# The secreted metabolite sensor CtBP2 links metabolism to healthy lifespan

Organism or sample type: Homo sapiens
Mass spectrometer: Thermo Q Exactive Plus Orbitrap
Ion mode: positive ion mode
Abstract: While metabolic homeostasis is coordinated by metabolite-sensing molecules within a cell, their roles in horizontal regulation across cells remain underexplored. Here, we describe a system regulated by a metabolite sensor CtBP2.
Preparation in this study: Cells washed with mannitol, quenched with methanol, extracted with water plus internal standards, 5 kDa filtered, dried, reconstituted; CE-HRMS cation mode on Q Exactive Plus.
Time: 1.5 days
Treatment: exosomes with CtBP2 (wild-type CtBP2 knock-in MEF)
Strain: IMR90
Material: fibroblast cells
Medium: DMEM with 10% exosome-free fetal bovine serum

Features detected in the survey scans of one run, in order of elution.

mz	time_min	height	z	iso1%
74.406	3.25	1.8e4	-	-
79.182	3.25	1.4e4	-	-
79.071	3.25	1.3e4	-	-
404.819	3.25	1.3e4	-	-
269.078	3.25	1.2e4	-	-
79.990	3.25	1.2e4	-	-
88.400	3.25	1.2e4	-	-
881.906	3.26	1.7e4	-	-
572.741	3.26	1.2e4	-	-
150.969	3.26	1.2e5	-	-
352.815	3.26	9.9e4	-	-
268.854	3.26	7.2e4	-	-
520.738	3.26	7.1e4	-	-
436.777	3.26	6.3e4	-	-
132.958	3.26	5.0e4	-	-
224.128	3.26	4.1e4	-	-
604.699	3.26	4.0e4	-	-
164.984	3.26	3.4e4	-	-
206.881	3.26	3.2e4	-	-
194.117	3.26	3.2e4	-	-
274.873	3.26	3.0e4	-	-
354.814	3.26	2.9e4	-	-
522.736	3.26	2.5e4	-	-
742.636	3.26	2.1e4	-	-
526.757	3.26	2.1e4	-	-
441.188	3.26	2.1e4	-	-
104.963	3.26	1.9e4	-	-
442.796	3.26	1.7e4	-	-
365.823	3.26	1.5e4	-	-
600.693	3.26	1.5e4	-	-
716.647	3.26	1.5e4	-	-
630.191	3.26	1.3e4	-	-
783.616	3.26	1.3e4	-	-
199.036	3.26	1.2e4	-	-
438.775	3.27	2.1e4	-	-
320.857	3.27	1.9e4	-	-
358.834	3.27	1.2e4	-	-
378.804	3.28	1.2e5	1	5
210.882	3.28	8.7e4	-	-
253.083	3.28	3.1e4	-	-
827.906	3.28	1.9e4	-	-
296.841	3.28	1.9e4	-	-
173.057	3.28	1.6e4	-	-
262.852	3.28	1.6e4	-	-
209.057	3.28	1.6e4	-	-
474.764	3.28	1.2e4	-	-
743.945	3.29	7.4e4	1	14
464.763	3.29	2.8e4	-	-
176.875	3.29	2.2e4	-	-
101.000	3.29	1.5e4	-	-
152.935	3.29	1.3e4	-	-
255.099	3.29	1.2e4	-	-
126.921	3.30	5.4e4	-	-
227.068	3.30	3.8e4	-	-
243.099	3.30	2.8e4	-	-
94.930	3.30	2.5e4	-	-
429.240	3.30	2.1e4	-	-
73.330	3.31	2.8e4	-	-
292.852	3.31	1.3e4	-	-
239.068	3.32	3.5e4	-	-
213.052	3.32	2.5e4	1	12
156.042	3.32	1.3e5	1	6
745.943	3.32	1.8e4	1	16
225.052	3.32	1.4e4	1	10
197.057	3.33	2.3e4	-	-
87.080	3.34	4.1e4	-	-
73.330	3.34	3.8e4	-	-
146.974	3.36	1.7e4	-	-
160.990	3.36	1.2e4	-	-
61.028	3.41	8.4e4	1	3
87.080	3.41	4.1e4	-	-
88.112	3.41	3.1e4	-	-
118.086	3.43	7.6e4	-	-
73.065	3.46	5.0e4	-	-
91.039	3.46	2.3e4	-	-
88.095	3.49	7.1e4	-	-
204.170	3.49	4.0e4	-	-
88.089	3.49	1.4e4	-	-
93.602	3.50	7.8e4	-	-
87.080	3.50	3.7e4	-	-
167.013	3.50	3.5e4	1	4
146.165	3.50	2.9e4	-	-
102.617	3.50	2.6e4	-	-
147.168	3.54	5.9e4	-	-
129.138	3.54	2.0e4	-	-
73.586	3.54	1.5e4	-	-
112.112	3.54	1.2e4	-	-
141.091	3.57	1.2e4	-	-
73.330	3.58	2.2e4	-	-
103.075	3.58	1.7e4	-	-
73.065	3.59	4.9e4	-	-
118.086	3.63	1.0e5	-	-
141.091	3.65	1.4e4	-	-
167.013	3.68	2.6e4	-	-
710.128	3.69	1.2e5	1	16
90.111	3.69	1.7e4	-	-
118.086	3.70	1.1e5	-	-
141.091	3.71	1.5e4	1	12
87.080	3.72	3.9e4	-	-
73.065	3.73	5.1e4	-	-
